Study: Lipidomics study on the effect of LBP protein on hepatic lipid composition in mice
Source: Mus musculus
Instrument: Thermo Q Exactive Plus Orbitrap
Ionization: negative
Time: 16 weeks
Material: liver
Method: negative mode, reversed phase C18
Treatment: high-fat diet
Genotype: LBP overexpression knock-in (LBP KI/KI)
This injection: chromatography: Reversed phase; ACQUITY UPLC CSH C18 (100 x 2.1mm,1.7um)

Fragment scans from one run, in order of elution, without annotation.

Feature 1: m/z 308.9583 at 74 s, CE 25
<pre>
89.0227 | 100
157.0100 | 99
99.0070 | 83
209.1527 | 67
219.1743 | 15
179.1059 | 14
291.1955 | 13
112.9838 | 8
124.0059 | 7
265.1797 | 7
</pre>

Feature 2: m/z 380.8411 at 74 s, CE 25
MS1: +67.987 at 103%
<pre>
128.9577 | 100
145.0604 | 22
213.0477 | 14
112.9845 | 8
235.2188 | 8
112.0597 | 7
272.7545 | 7
90.1248 | 7
</pre>

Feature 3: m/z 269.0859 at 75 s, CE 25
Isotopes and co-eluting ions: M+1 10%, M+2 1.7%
<pre>
89.0227 | 100
119.0335 | 2
179.0541 | 1
101.0227 | 1
227.8731 | 1
113.0226 | 1
</pre>

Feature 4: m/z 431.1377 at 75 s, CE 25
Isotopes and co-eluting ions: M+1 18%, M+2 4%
<pre>
89.0227 | 100
161.0434 | 51
101.0226 | 26
179.0542 | 23
221.0652 | 23
113.0227 | 15
119.0330 | 8
143.0330 | 7
263.0070 | 6
97.0275 | 6
124.0059 | 5
263.0750 | 4
115.0383 | 4
229.0667 | 3
</pre>

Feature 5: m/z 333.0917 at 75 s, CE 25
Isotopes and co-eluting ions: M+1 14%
<pre>
89.0226 | 100
243.0603 | 32
112.9840 | 12
265.1461 | 6
200.0546 | 5
110.0228 | 2
152.0331 | 2
164.9516 | 1
</pre>

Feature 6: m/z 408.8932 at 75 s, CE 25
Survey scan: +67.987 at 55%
<pre>
157.0100 | 100
89.0226 | 48
112.9835 | 17
172.9836 | 13
188.9468 | 8
289.0500 | 4
208.9642 | 3
</pre>

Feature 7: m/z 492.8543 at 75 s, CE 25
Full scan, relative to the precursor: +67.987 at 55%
<pre>
157.0101 | 100
89.0226 | 41
172.9838 | 27
112.9837 | 18
144.8896 | 8
257.0755 | 8
470.4882 | 8
139.1784 | 6
</pre>

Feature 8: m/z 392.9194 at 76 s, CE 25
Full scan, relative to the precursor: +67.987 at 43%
<pre>
157.0099 | 100
89.0224 | 37
265.1468 | 13
112.9834 | 11
229.8261 | 9
224.9976 | 6
122.8352 | 6
217.2149 | 6
</pre>

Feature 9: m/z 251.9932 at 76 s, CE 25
<pre>
124.0055 | 100
168.0261 | 12
89.0227 | 4
79.9559 | 2
</pre>

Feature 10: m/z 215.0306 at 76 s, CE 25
<pre>
215.0078 | 100
214.9588 | 1
215.0466 | 1
215.0566 | 1
215.1257 | 1
214.9686 | 1
</pre>

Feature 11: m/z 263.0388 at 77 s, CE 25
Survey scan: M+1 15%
<pre>
89.0226 | 100
151.0242 | 48
142.9967 | 37
235.0110 | 34
135.0289 | 26
195.0493 | 22
147.0657 | 21
173.0069 | 19
112.9860 | 16
190.9850 | 16
217.0009 | 14
172.9749 | 12
232.9956 | 12
233.0842 | 12
</pre>

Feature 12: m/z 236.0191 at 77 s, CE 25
<pre>
124.0055 | 100
168.0266 | 6
103.9181 | 5
236.0184 | 5
89.0228 | 5
192.1134 | 4
79.9558 | 3
218.0925 | 2
146.9375 | 2
108.0110 | 2
87.9234 | 2
190.9264 | 1
227.9946 | 1
</pre>

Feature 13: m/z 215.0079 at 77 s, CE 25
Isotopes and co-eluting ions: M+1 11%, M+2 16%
<pre>
215.0078 | 100
214.9581 | 1
215.1252 | 1
215.0556 | 1
</pre>

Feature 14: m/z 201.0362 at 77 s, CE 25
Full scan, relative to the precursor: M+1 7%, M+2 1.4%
<pre>
89.0226 | 100
201.0362 | 11
</pre>

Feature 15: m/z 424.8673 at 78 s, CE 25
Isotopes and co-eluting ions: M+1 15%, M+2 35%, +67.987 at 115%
<pre>
89.0226 | 100
172.9841 | 92
188.9468 | 53
101.0224 | 17
221.0642 | 16
168.0358 | 14
395.8616 | 13
89.8891 | 11
360.7003 | 11
</pre>

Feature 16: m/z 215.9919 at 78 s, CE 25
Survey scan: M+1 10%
<pre>
215.9915 | 100
104.0335 | 4
144.0072 | 2
89.0226 | 2
</pre>

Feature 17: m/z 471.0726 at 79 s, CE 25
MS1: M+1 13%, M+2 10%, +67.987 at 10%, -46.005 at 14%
<pre>
218.9802 | 100
128.9575 | 95
89.0227 | 28
174.9544 | 24
97.0643 | 21
161.0435 | 18
233.0999 | 18
188.9471 | 17
221.0632 | 17
305.0235 | 17
159.0651 | 16
110.9273 | 15
302.8358 | 15
392.4364 | 14
</pre>

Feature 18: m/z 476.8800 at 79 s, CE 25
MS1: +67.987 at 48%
<pre>
157.0097 | 100
228.9388 | 28
89.0224 | 27
112.9846 | 25
314.3614 | 14
78.0706 | 13
213.2108 | 12
</pre>

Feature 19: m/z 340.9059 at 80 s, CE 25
<pre>
89.0227 | 100
172.9839 | 33
101.0228 | 24
161.0436 | 24
297.2418 | 20
221.0641 | 19
188.9474 | 19
97.0275 | 15
113.0227 | 14
267.0717 | 12
144.9570 | 11
179.0538 | 7
143.0329 | 5
125.0226 | 5
</pre>

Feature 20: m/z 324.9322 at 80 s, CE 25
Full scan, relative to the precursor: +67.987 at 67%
<pre>
89.0226 | 100
157.0098 | 89
145.0605 | 20
112.9846 | 11
172.9843 | 10
188.9474 | 9
267.0726 | 5
144.9571 | 5
171.1041 | 5
101.1057 | 4
</pre>

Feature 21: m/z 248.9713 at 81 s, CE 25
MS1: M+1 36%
<pre>
248.9711 | 100
112.9838 | 16
151.0242 | 5
164.9242 | 2
142.9920 | 2
180.9107 | 2
203.0114 | 2
244.0592 | 1
165.0393 | 1
84.9298 | 1
115.0118 | 1
</pre>

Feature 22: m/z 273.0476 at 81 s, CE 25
<pre>
145.0599 | 100
89.0227 | 13
127.0496 | 8
144.9568 | 5
188.9470 | 4
273.0456 | 4
231.2537 | 4
244.9016 | 4
159.0307 | 3
104.9519 | 3
112.9840 | 2
</pre>

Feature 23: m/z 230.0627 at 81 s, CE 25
<pre>
118.0491 | 100
89.0226 | 32
185.9608 | 19
230.0600 | 18
99.9239 | 11
186.0361 | 6
146.0635 | 5
185.9241 | 5
145.0593 | 4
173.9610 | 3
</pre>

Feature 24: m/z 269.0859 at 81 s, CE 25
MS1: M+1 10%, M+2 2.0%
<pre>
89.0227 | 100
119.0335 | 2
179.0550 | 1
101.0226 | 1
113.0227 | 1
</pre>

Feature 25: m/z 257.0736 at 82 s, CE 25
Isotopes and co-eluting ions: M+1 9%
<pre>
145.0600 | 100
89.0227 | 37
144.9574 | 6
127.0496 | 5
188.9473 | 5
172.9832 | 4
195.1372 | 3
128.0329 | 3
125.0347 | 2
129.0547 | 2
213.1479 | 2
239.1653 | 2
239.1282 | 2
205.0070 | 2
</pre>

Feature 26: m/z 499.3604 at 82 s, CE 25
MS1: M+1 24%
<pre>
255.2313 | 100
125.0953 | 98
187.0960 | 53
261.1320 | 45
499.3625 | 34
243.1217 | 33
263.0061 | 19
226.8931 | 19
218.9798 | 12
89.0225 | 12
110.9306 | 6
330.8909 | 6
203.9774 | 6
202.9028 | 5
</pre>

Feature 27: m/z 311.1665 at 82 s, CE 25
<pre>
311.1662 | 100
174.9543 | 13
293.2105 | 13
89.0228 | 7
158.9763 | 4
157.0097 | 3
249.2197 | 2
146.9599 | 2
119.0333 | 2
267.2316 | 2
267.1947 | 2
</pre>

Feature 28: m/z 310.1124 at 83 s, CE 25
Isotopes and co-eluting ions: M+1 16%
<pre>
89.0226 | 100
119.0332 | 10
101.0225 | 9
228.9419 | 5
226.0099 | 5
100.0387 | 4
210.1570 | 3
295.9086 | 2
275.0856 | 2
</pre>

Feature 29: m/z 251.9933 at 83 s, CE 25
<pre>
124.0055 | 100
168.0258 | 29
89.0224 | 3
79.9558 | 2
201.0578 | 2
183.9998 | 2
181.0756 | 2
231.8030 | 2
190.9418 | 2
111.9456 | 2
209.8365 | 1
</pre>

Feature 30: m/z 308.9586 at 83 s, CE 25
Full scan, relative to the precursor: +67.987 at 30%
<pre>
157.0101 | 100
89.0226 | 80
99.0068 | 19
291.1925 | 13
146.0435 | 11
209.1523 | 9
265.1755 | 8
110.9337 | 7
144.8962 | 7
178.8922 | 7
138.9977 | 6
129.0540 | 6
89.8882 | 5
</pre>

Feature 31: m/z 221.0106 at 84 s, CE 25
<pre>
221.0095 | 100
101.0227 | 16
148.9895 | 13
145.0600 | 5
177.0323 | 5
85.0274 | 4
89.0223 | 4
113.0226 | 3
136.9828 | 3
</pre>

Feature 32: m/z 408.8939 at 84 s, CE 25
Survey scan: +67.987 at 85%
<pre>
157.0100 | 100
89.0227 | 46
188.9472 | 25
112.9841 | 19
172.9845 | 12
257.0748 | 10
221.0623 | 9
281.2411 | 9
281.1982 | 8
355.2622 | 8
</pre>

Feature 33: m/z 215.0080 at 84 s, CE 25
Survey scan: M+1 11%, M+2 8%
<pre>
215.0078 | 100
214.9583 | 1
</pre>

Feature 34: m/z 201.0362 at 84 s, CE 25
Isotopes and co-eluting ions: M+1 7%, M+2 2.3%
<pre>
89.0226 | 100
201.0362 | 11
</pre>

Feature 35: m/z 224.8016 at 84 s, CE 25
<pre>
224.8015 | 100
89.0227 | 7
126.9031 | 6
157.0100 | 4
112.9839 | 4
96.9585 | 4
131.0111 | 3
124.0054 | 1
156.9973 | 1
181.1582 | 1
119.0330 | 1
181.1223 | 1
137.0938 | 1
93.0570 | 1
</pre>

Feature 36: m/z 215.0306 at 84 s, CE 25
<pre>
215.0078 | 100
215.0567 | 1
215.0468 | 1
214.9594 | 1
215.1268 | 1
</pre>

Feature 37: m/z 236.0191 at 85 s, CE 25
<pre>
124.0055 | 100
168.0261 | 13
103.9184 | 7
236.0175 | 6
89.0227 | 5
146.9373 | 3
87.9236 | 2
192.1118 | 2
79.9556 | 1
117.9311 | 1
108.0112 | 1
</pre>

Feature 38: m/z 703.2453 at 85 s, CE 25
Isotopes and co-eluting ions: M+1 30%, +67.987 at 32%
<pre>
619.2875 | 100
152.9940 | 35
303.2302 | 24
315.0449 | 14
112.9841 | 11
241.0101 | 10
270.7589 | 9
205.8323 | 8
402.7459 | 8
110.9309 | 8
135.8355 | 7
116.9487 | 7
</pre>

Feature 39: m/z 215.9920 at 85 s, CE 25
<pre>
215.9914 | 100
104.0336 | 4
144.0073 | 2
89.0227 | 2
</pre>

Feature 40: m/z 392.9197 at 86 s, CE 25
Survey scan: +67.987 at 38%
<pre>
157.0098 | 100
89.0225 | 31
230.1990 | 13
112.9840 | 12
295.3266 | 9
</pre>

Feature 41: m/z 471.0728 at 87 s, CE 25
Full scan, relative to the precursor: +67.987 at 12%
<pre>
218.9800 | 100
128.9578 | 89
161.0441 | 53
89.0225 | 39
255.2310 | 34
221.0644 | 32
318.9029 | 32
188.9467 | 32
174.9541 | 29
97.0640 | 28
288.7928 | 24
110.9246 | 21
215.0901 | 18
</pre>

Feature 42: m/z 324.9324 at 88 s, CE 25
<pre>
89.0227 | 100
157.0098 | 82
188.9468 | 22
145.0599 | 21
267.0709 | 19
144.9571 | 15
112.9834 | 12
273.3212 | 7
123.9230 | 7
92.9894 | 7
144.8789 | 7
212.1749 | 6
</pre>

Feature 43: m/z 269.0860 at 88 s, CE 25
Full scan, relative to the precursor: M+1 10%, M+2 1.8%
<pre>
89.0226 | 100
119.0332 | 2
179.0548 | 1
101.0228 | 1
113.0230 | 1
</pre>

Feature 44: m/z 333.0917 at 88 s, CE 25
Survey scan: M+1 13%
<pre>
89.0227 | 100
243.0605 | 29
112.9837 | 17
265.1462 | 5
200.0537 | 5
248.8976 | 5
180.9109 | 3
124.0056 | 2
316.0897 | 2
110.0230 | 2
100.0238 | 2
</pre>

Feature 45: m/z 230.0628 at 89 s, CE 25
<pre>
118.0491 | 100
185.9606 | 39
89.0225 | 35
99.9240 | 22
230.0596 | 19
202.0009 | 7
145.0599 | 7
186.0365 | 6
227.2426 | 6
185.9240 | 4
146.0440 | 4
227.2648 | 4
173.9601 | 3
169.0584 | 3
</pre>

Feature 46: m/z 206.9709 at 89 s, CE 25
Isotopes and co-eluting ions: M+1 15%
<pre>
162.9810 | 100
206.9709 | 43
161.0437 | 16
118.9911 | 15
121.0276 | 6
138.9989 | 3
144.8813 | 2
96.0254 | 2
110.1363 | 2
118.1070 | 2
146.0861 | 2
</pre>

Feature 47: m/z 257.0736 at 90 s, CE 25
<pre>
145.0600 | 100
89.0227 | 27
210.9481 | 10
144.9578 | 10
188.9474 | 7
228.9587 | 6
127.0492 | 4
126.9035 | 3
239.1642 | 3
195.1356 | 2
102.9548 | 2
144.8903 | 2
104.9521 | 2
238.9576 | 2
</pre>

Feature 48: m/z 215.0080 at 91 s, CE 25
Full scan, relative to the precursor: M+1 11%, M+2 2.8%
<pre>
215.0078 | 100
215.0567 | 1
215.0471 | 1
215.1263 | 1
214.9589 | 1
</pre>

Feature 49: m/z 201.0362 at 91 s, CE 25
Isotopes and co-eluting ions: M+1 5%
<pre>
89.0226 | 100
201.0363 | 11
139.1109 | 1
</pre>

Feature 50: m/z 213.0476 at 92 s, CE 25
<pre>
145.0599 | 100
127.0496 | 8
169.1217 | 6
169.0854 | 5
197.9902 | 5
151.1108 | 3
128.0337 | 3
213.0505 | 2
195.1006 | 2
128.9579 | 2
125.0958 | 2
</pre>

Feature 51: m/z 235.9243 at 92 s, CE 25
<pre>
124.0055 | 100
168.0259 | 19
103.9184 | 6
89.0226 | 4
87.9234 | 3
146.9374 | 3
79.9554 | 2
217.9289 | 1
123.9444 | 1
170.0612 | 1
</pre>

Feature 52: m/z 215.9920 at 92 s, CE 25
<pre>
215.9917 | 100
104.0335 | 4
144.0072 | 2
89.0227 | 1
</pre>

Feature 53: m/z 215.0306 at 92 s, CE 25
<pre>
215.0079 | 100
215.0565 | 1
215.0470 | 1
215.1252 | 1
214.9587 | 1
</pre>

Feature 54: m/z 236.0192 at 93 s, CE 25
<pre>
124.0055 | 100
168.0260 | 21
103.9183 | 9
236.0173 | 7
89.0227 | 4
87.9234 | 3
146.9377 | 3
217.9296 | 2
79.9556 | 1
183.1342 | 1
126.8808 | 1
</pre>

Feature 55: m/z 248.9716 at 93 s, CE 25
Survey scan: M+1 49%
<pre>
248.9713 | 100
112.9838 | 30
180.9105 | 17
151.0248 | 5
203.0114 | 3
110.9237 | 2
142.9918 | 2
164.9255 | 2
185.0882 | 1
220.9958 | 1
</pre>

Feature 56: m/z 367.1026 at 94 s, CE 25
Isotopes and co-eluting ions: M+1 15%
<pre>
367.1026 | 100
277.0716 | 9
307.0831 | 8
113.0225 | 7
247.0603 | 6
187.0382 | 5
205.0494 | 4
157.0303 | 4
89.0226 | 4
283.0648 | 4
199.0933 | 3
210.0471 | 3
</pre>

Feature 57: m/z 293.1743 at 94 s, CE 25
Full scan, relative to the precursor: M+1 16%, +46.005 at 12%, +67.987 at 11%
<pre>
293.1766 | 100
236.1035 | 48
221.1530 | 41
89.0227 | 36
157.0100 | 35
173.0016 | 20
220.1449 | 9
156.9974 | 8
112.9837 | 8
165.0385 | 4
146.0448 | 4
124.0053 | 4
</pre>

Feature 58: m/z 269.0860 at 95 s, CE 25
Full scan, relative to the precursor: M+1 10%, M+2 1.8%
<pre>
89.0227 | 100
101.0228 | 2
113.0227 | 2
119.0332 | 2
179.0543 | 1
201.0369 | 1
</pre>

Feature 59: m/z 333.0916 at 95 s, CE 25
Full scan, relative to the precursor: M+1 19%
<pre>
89.0227 | 100
243.0605 | 28
112.9837 | 13
265.1463 | 8
248.8985 | 8
200.0549 | 5
180.9111 | 4
286.9558 | 4
229.1969 | 3
124.0065 | 2
144.8779 | 2
174.9544 | 2
196.8847 | 2
164.8982 | 2
</pre>

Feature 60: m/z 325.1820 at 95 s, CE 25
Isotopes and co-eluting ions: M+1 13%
<pre>
325.1816 | 100
89.0226 | 8
188.9470 | 7
145.0600 | 6
157.0097 | 5
144.9572 | 5
267.0715 | 4
307.1876 | 2
230.2512 | 1
120.9225 | 1
110.9185 | 1
165.1687 | 1
</pre>

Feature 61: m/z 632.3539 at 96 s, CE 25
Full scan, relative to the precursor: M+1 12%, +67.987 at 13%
<pre>
89.0227 | 100
112.9840 | 37
303.2300 | 30
528.3090 | 11
195.9984 | 5
302.0439 | 5
625.9380 | 5
196.0313 | 5
98.1176 | 5
256.2145 | 5
121.8703 | 4
</pre>

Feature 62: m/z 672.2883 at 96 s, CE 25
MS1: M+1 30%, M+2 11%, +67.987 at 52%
<pre>
128.9578 | 100
303.2310 | 71
528.3044 | 53
399.3426 | 8
389.7899 | 8
115.9266 | 8
446.8520 | 8
165.2143 | 7
116.9965 | 7
</pre>

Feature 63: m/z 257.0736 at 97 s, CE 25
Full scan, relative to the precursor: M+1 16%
<pre>
145.0599 | 100
210.9474 | 29
89.0227 | 22
228.9575 | 18
144.9573 | 9
188.9469 | 8
182.9520 | 5
127.0491 | 5
239.1621 | 4
128.0334 | 3
126.9030 | 2
95.8801 | 2
87.0074 | 2
166.9580 | 2
</pre>

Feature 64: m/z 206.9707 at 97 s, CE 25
<pre>
162.9809 | 100
206.9708 | 45
118.9913 | 15
161.0436 | 10
121.0279 | 3
138.9993 | 3
163.1115 | 2
163.0750 | 1
157.0969 | 1
181.1575 | 1
</pre>

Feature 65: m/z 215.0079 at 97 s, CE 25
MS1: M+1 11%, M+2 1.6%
<pre>
215.0078 | 100
215.0570 | 1
214.9595 | 1
215.1271 | 1
214.9691 | 1
215.0469 | 1
</pre>

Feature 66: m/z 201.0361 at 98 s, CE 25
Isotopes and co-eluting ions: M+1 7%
<pre>
89.0227 | 100
201.0363 | 11
139.1110 | 1
</pre>

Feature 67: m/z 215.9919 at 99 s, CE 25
<pre>
215.9913 | 100
104.0335 | 4
144.0072 | 3
89.0226 | 1
172.0019 | 1
</pre>

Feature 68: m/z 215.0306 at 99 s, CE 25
<pre>
215.0078 | 100
214.9585 | 1
215.0465 | 1
215.0560 | 1
215.1268 | 1
</pre>

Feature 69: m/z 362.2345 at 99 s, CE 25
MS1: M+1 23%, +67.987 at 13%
<pre>
362.2346 | 100
174.9543 | 4
229.8712 | 2
304.0363 | 2
</pre>

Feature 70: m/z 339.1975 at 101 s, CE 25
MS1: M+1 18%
<pre>
339.1977 | 100
186.9276 | 5
295.2260 | 2
110.9214 | 2
75.0070 | 2
168.0229 | 2
81.0982 | 2
102.9547 | 2
274.8302 | 2
215.1254 | 2
202.9746 | 2
246.9232 | 2
156.9979 | 2
</pre>

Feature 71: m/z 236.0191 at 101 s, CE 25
<pre>
124.0055 | 100
168.0259 | 16
103.9186 | 12
236.0172 | 7
146.9369 | 4
87.9234 | 4
190.9266 | 3
89.0228 | 3
123.9445 | 3
144.8935 | 2
110.8539 | 1
151.0247 | 1
155.1816 | 1
79.9552 | 1
</pre>

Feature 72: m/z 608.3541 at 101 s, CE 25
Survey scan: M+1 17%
<pre>
89.0227 | 100
279.2319 | 26
327.2317 | 17
504.3051 | 14
196.0361 | 10
167.0303 | 7
105.8725 | 6
</pre>

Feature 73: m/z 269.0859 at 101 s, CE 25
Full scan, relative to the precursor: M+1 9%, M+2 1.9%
<pre>
89.0227 | 100
179.0552 | 2
119.0336 | 2
113.0226 | 1
101.0228 | 1
227.0683 | 1
</pre>

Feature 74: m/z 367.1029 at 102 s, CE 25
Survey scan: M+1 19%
<pre>
367.1027 | 100
307.0834 | 10
247.0616 | 9
277.0721 | 8
113.0223 | 6
146.9810 | 4
</pre>

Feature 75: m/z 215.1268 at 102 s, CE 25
<pre>
215.0079 | 100
215.0564 | 1
215.0471 | 1
214.9583 | 1
</pre>

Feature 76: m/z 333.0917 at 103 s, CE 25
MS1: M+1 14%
<pre>
89.0226 | 100
243.0610 | 32
112.9839 | 20
248.8975 | 9
227.0197 | 9
180.9107 | 7
200.0546 | 5
265.1463 | 5
196.8822 | 5
110.0233 | 4
286.9544 | 4
191.7940 | 3
110.9268 | 3
95.9863 | 3
</pre>

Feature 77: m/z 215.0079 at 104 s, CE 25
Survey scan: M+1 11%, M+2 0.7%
<pre>
215.0078 | 100
214.9580 | 1
215.1249 | 1
</pre>

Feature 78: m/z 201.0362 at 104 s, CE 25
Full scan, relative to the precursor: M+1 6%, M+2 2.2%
<pre>
89.0227 | 100
201.0363 | 10
139.1110 | 2
183.1005 | 1
</pre>

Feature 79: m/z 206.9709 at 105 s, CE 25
<pre>
162.9809 | 100
206.9708 | 46
118.9912 | 14
161.0434 | 10
121.0279 | 3
138.9996 | 3
75.0013 | 1
163.1109 | 1
101.9389 | 1
113.1389 | 1
186.8570 | 1
</pre>

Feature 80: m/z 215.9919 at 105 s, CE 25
<pre>
215.9919 | 100
104.0336 | 3
144.0071 | 2
89.0227 | 1
172.0024 | 1
</pre>

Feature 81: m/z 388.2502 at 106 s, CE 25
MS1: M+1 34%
<pre>
388.2501 | 100
226.8945 | 4
236.0148 | 3
179.9852 | 1
150.9099 | 1
</pre>

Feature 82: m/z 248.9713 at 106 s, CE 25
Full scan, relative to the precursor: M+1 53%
<pre>
248.9713 | 100
112.9837 | 38
180.9105 | 36
203.0112 | 5
151.0244 | 4
142.9907 | 3
198.9206 | 3
201.1047 | 2
</pre>

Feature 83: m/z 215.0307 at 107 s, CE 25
<pre>
215.0078 | 100
215.0566 | 1
215.0469 | 1
215.1249 | 1
214.9587 | 1
</pre>

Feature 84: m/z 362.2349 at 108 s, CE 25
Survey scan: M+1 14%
<pre>
362.2349 | 100
174.9534 | 5
271.9032 | 3
139.7535 | 3
78.6618 | 2
136.4991 | 2
301.5436 | 2
</pre>

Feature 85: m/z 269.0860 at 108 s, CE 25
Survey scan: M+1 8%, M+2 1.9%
<pre>
89.0227 | 100
119.0334 | 2
101.0225 | 2
179.0543 | 2
113.0225 | 1
</pre>

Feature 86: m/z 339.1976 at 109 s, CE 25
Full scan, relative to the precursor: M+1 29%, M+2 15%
<pre>
339.1979 | 100
186.9272 | 5
203.0118 | 2
254.9163 | 2
295.2271 | 2
75.0072 | 2
156.9975 | 2
260.8421 | 2
208.9028 | 1
</pre>

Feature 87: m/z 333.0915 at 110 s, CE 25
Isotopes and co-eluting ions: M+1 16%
<pre>
89.0227 | 100
243.0597 | 30
112.9839 | 29
265.1451 | 19
227.0309 | 14
248.8991 | 13
180.9111 | 9
203.0113 | 7
264.8707 | 6
124.0059 | 6
218.9842 | 6
152.9521 | 6
224.0081 | 5
200.0542 | 5
</pre>

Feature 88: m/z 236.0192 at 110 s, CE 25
<pre>
124.0055 | 100
168.0259 | 31
103.9184 | 14
236.0166 | 8
87.9234 | 5
146.9366 | 4
89.0226 | 4
217.9273 | 2
110.9276 | 2
123.9444 | 2
104.9260 | 2
114.9099 | 1
79.9549 | 1
</pre>

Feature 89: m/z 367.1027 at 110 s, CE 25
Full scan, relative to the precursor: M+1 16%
<pre>
367.1030 | 100
307.0829 | 14
247.0617 | 9
187.0398 | 8
113.0224 | 6
277.0707 | 6
146.9804 | 6
295.8320 | 4
77.8791 | 4
</pre>

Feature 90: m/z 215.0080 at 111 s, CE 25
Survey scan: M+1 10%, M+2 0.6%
<pre>
215.0078 | 100
215.0571 | 1
214.9595 | 1
215.0469 | 1
214.9689 | 1
</pre>

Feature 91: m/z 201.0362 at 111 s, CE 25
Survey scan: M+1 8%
<pre>
89.0227 | 100
201.0364 | 11
139.1111 | 3
183.1007 | 2
157.0849 | 1
</pre>
